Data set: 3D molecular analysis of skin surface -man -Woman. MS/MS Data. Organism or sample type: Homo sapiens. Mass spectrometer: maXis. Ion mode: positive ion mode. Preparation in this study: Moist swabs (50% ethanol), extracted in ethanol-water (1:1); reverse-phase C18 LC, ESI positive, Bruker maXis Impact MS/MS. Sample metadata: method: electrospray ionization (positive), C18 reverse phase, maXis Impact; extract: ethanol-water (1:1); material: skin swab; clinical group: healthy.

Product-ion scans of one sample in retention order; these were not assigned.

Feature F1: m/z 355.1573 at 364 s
115.049:116 155.178:79 221.142:82 238.013:35 264.062:44 269.252:75 275.206:95 288.924:51 294.136:98 295.920:114 296.294:72 296.876:23 298.930:67 311.253:75 313.186:145 313.296:53 316.018:103 323.791:19 331.044:39 331.294:68 338.347:53 343.255:82 353.215:60 353.264:61 353.361:68 355.152:999

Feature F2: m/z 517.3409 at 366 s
120.889:844 129.963:637 141.013:517 160.086:844 198.165:896 260.045:637 260.295:413 307.312:655 327.908:534 331.149:672 336.209:982 337.276:706 377.261:517 393.200:620 424.141:879 433.218:500 446.902:172 447.353:999 447.723:172 447.845:310 447.917:379 448.355:861 454.007:241 455.318:844 469.340:362 477.237:672 479.156:396 498.351:620 515.282:706

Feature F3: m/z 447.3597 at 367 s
88.894:126 128.071:96 128.999:76 132.091:104 173.080:101 220.897:86 231.028:96 239.120:159 248.717:94 275.205:106 283.072:71 295.712:78 299.131:89 308.185:94 322.311:119 323.208:89 332.153:86 338.252:89 344.291:104 345.664:78 351.124:91 365.142:116 383.105:114 389.351:296 391.368:109 398.697:162 408.187:121 422.683:86 423.232:106 428.254:86 444.219:83 444.666:73 445.154:81 445.301:210 445.376:121 447.354:999

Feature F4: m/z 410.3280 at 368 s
94.067:49 114.091:115 151.081:122 195.079:97 203.859:70 216.904:87 225.150:160 259.933:45 263.858:45 265.714:84 267.101:38 273.149:153 277.226:164 290.286:111 295.254:122 310.298:87 314.156:132 317.197:146 324.268:122 339.210:139 355.145:90 361.681:185 364.955:80 371.159:87 391.348:111 401.412:111 410.323:999

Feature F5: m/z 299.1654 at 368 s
131.084:159 136.889:26 183.145:188 215.833:181 227.056:111 229.063:107 233.227:111 257.250:350 258.244:107 265.020:129 275.258:118 283.249:136 297.180:181 297.206:188 297.230:144 297.292:125 299.163:999

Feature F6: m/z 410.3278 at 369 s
101.062:734 159.799:897 223.073:285 234.923:673 235.121:754 267.863:897 274.944:632 279.191:551 309.157:673 310.299:775 317.988:530 322.218:673 323.158:999 344.130:571 344.932:856 357.899:428 369.145:612 370.136:734 371.168:796 372.164:693 373.675:122 377.184:652 377.868:979 387.167:796 408.175:408

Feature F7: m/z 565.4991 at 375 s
136.054:828 145.051:542 166.093:656 185.043:457 211.082:357 247.269:228 254.211:171 291.997:528 294.238:999 295.247:514 298.154:343 328.204:571 349.192:300 366.138:300 393.248:671 397.165:685 399.177:485 417.222:542 447.277:443 448.157:514 467.161:628 478.133:357 497.335:585 504.157:471 505.181:942 507.182:485 515.964:556 523.341:371 526.363:414 535.291:656 551.345:443 562.301:443 562.343:400 563.346:799

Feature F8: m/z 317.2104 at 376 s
135.000:165 153.024:165 153.083:165 179.000:266 197.121:138 205.995:175 243.873:175 245.059:244 247.226:250 249.081:181 251.020:48 277.067:207 277.282:181 298.865:202 313.874:244 315.099:186 315.221:839 317.209:999

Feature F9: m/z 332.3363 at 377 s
91.052:410 92.907:577 97.987:320 110.977:346 113.910:615 119.087:923 242.130:641 245.093:410 262.918:423 271.169:449 274.083:717 285.141:513 291.926:218 292.215:704 293.881:756 294.867:487 312.316:948 313.324:474 313.740:128 330.336:999

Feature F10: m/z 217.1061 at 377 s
110.950:150 155.089:177 160.076:169 182.107:193 186.079:87 196.236:20 200.035:173 215.263:118 217.105:999

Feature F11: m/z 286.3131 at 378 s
98.875:71 103.077:96 111.130:94 122.109:96 126.070:75 176.966:116 177.072:83 178.885:68 196.976:79 201.185:98 217.957:64 223.207:64 229.081:96 233.099:86 263.038:107 268.292:111 284.335:83 286.309:999

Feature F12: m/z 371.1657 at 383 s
134.157:723 205.076:792 223.284:620 230.279:999 255.244:275 283.215:637 283.260:620 284.261:585 291.130:207 295.216:671 310.302:379 319.302:310 328.203:723 329.209:620 330.204:603 333.129:999 345.220:792 347.223:534 351.333:637 366.935:706 368.360:448 369.151:413 369.233:534

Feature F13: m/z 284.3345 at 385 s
95.093:999 109.111:696 129.913:713 153.128:767 163.142:606 185.152:553 195.947:481 220.214:963 223.094:589 247.235:713 248.250:374 249.220:642 258.958:856 265.286:660 282.212:713

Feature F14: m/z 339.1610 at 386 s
121.102:592 137.847:271 142.936:999 143.934:555 145.155:395 156.802:641 156.876:419 173.966:530 255.174:468 277.116:382 277.169:481 283.172:296 291.127:358 301.127:493 301.151:395 303.310:321 303.715:653 313.730:210 337.117:616 337.173:382

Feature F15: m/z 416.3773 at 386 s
136.922:139 143.958:104 144.073:42 154.933:191 215.175:195 226.223:115 227.191:157 231.068:143 244.224:45 255.272:59 297.277:720 298.274:94 299.292:132 313.825:101 333.137:122 334.133:129 339.157:153 351.141:150 352.151:146 353.145:136 353.762:66 355.212:157 369.149:150 373.171:129 379.091:118 392.167:132 392.203:111 414.249:157 414.353:139 416.371:999

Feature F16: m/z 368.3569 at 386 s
119.036:161 147.084:271 150.141:423 152.823:51 172.826:381 201.064:254 268.257:288 275.905:246 283.262:364 285.143:296 310.313:279 325.780:271 327.192:999 327.242:406 333.307:254 341.025:288 351.333:288 354.354:389 356.718:76 362.984:364 366.119:262 366.287:432

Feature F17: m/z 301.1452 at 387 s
95.079:37 100.966:221 123.136:337 133.104:245 165.095:233 181.152:245 204.977:294 238.892:86 239.120:178 285.178:190 299.154:221 301.141:999

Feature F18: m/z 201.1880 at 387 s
121.970:98 128.118:999 158.962:705 169.074:921 170.074:235 176.976:764 182.954:686

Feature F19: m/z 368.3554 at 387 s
109.098:44 110.148:118 119.082:52 119.913:141 125.932:89 175.070:111 178.890:122 184.070:144 207.165:118 209.126:44 209.780:141 212.025:115 215.178:118 232.212:107 250.809:130 276.222:141 281.153:130 285.138:126 285.931:192 296.990:122 309.283:163 327.192:133 328.200:178 348.860:92 351.303:185 365.145:52 366.138:111 366.180:96 368.351:999

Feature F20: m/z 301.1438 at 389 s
100.058:950 166.165:682 179.146:658 194.942:950 245.074:999 246.081:902 247.257:902 257.244:731 261.294:682 274.720:317 285.242:755

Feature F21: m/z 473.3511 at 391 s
91.092:172 124.078:269 166.101:119 205.053:123 210.117:211 214.131:62 269.310:79 270.969:136 271.982:202 280.199:246 288.109:229 321.850:172 336.402:92 339.142:194 341.256:145 351.113:158 351.919:158 358.091:132 386.708:229 389.142:176 392.175:114 393.169:123 400.228:251 411.211:114 421.219:79 427.138:75 428.471:202 450.152:136 470.345:110 471.170:172 471.346:202 471.394:141 473.346:999

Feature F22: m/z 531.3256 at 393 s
107.091:72 127.145:59 133.089:167 139.030:57 162.126:66 168.105:83 169.201:63 177.107:59 185.122:77 210.833:72 221.142:59 223.061:69 239.157:73 257.245:155 283.175:181 296.126:67 299.185:57 301.272:195 320.281:66 337.220:66 359.180:59 395.104:60 450.789:72 451.017:61 451.362:999 451.890:80 452.361:197 453.374:73 465.897:79 469.327:64 515.209:72 528.438:69 529.238:60 529.303:202 529.383:82 529.454:86

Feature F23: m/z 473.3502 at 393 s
121.062:696 141.069:484 181.047:439 188.101:787 195.140:500 270.977:605 275.105:984 312.236:227 321.867:621 322.703:530 323.075:393 357.214:454 361.893:272 390.301:772 402.696:257 409.119:469 431.149:287 431.219:424 433.126:484 437.278:726 441.291:999 441.755:621 452.223:500 455.776:363 470.237:742 470.401:333 470.474:424 471.174:666 471.312:605 471.381:590

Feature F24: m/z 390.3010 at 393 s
133.950:396 171.140:923 178.962:622 229.087:999 229.108:377 253.919:716 264.227:471 266.831:565 301.185:452 301.261:151 301.309:377 311.168:829 312.254:848 323.186:509 342.802:396 345.282:754 349.169:678 356.105:264 368.235:339 385.652:320 385.793:546

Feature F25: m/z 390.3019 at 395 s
107.966:233 144.884:176 154.950:264 187.103:119 201.145:264 203.089:217 251.121:264 311.251:238 342.920:264 347.171:238 349.187:207 352.180:166 353.245:186 353.305:93 369.726:295 388.232:197 390.297:999

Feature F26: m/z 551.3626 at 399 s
84.039:21 112.049:22 115.948:22 127.039:54 128.942:27 133.955:22 146.094:22 155.060:22 157.081:21 169.082:22 170.088:37 177.114:26 187.093:24 199.089:23 215.094:21 217.118:28 271.156:21 288.157:28 303.137:33 304.135:21 328.691:24 396.380:25 428.711:27 444.810:21 459.238:23 464.211:27 465.241:47 466.261:32 513.400:23 518.508:23 526.985:25 539.965:26 543.430:27 549.342:23 549.377:22 551.355:999

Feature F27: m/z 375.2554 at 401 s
128.831:626 128.856:119 157.842:829 160.988:491 169.201:796 212.811:525 220.090:711 250.021:254 250.799:846 285.265:525 287.987:677 302.180:779 308.017:677 315.194:609 315.222:745 315.247:254 317.200:677 325.240:406 333.154:491 339.222:525 339.982:592 349.410:762 359.293:508 360.014:592 361.200:643 372.352:660 373.205:999

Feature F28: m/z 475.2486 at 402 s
133.101:461 177.114:461 249.034:491 259.156:691 274.871:584 293.222:584 321.139:676 322.142:461 325.229:783 338.091:845 340.253:691 375.188:630 395.215:753 403.147:491 414.191:461 414.304:491 415.406:553 417.234:522 424.276:522 424.759:707 424.800:569 434.971:691 437.357:507 442.763:737 455.326:522 472.237:999 472.332:630 473.254:476 473.340:922

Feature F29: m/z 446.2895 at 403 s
81.088:98 177.109:127 181.074:62 187.899:93 237.160:115 283.252:42 293.890:51 309.275:152 310.308:113 311.298:110 324.292:121 384.375:118 398.180:127 402.173:96 402.803:62 407.129:110 424.267:127 431.285:90 436.238:107 436.300:129 443.331:104 443.395:62 443.722:118 443.781:141 444.404:96 446.283:999

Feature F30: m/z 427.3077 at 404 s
155.072:303 206.032:326 225.956:274 226.953:259 227.139:311 228.939:377 239.132:289 267.263:281 283.168:311 287.154:311 295.328:252 309.272:637 310.279:318 311.292:940 322.310:370 324.327:896 325.228:281 325.333:355 343.945:229 344.705:348 365.156:207 371.204:318 383.182:363 385.171:266 387.209:229 402.919:252 407.330:289 409.268:259 422.187:252 424.271:385 424.774:999 425.186:229 425.271:348 425.329:237 425.370:340 425.777:252
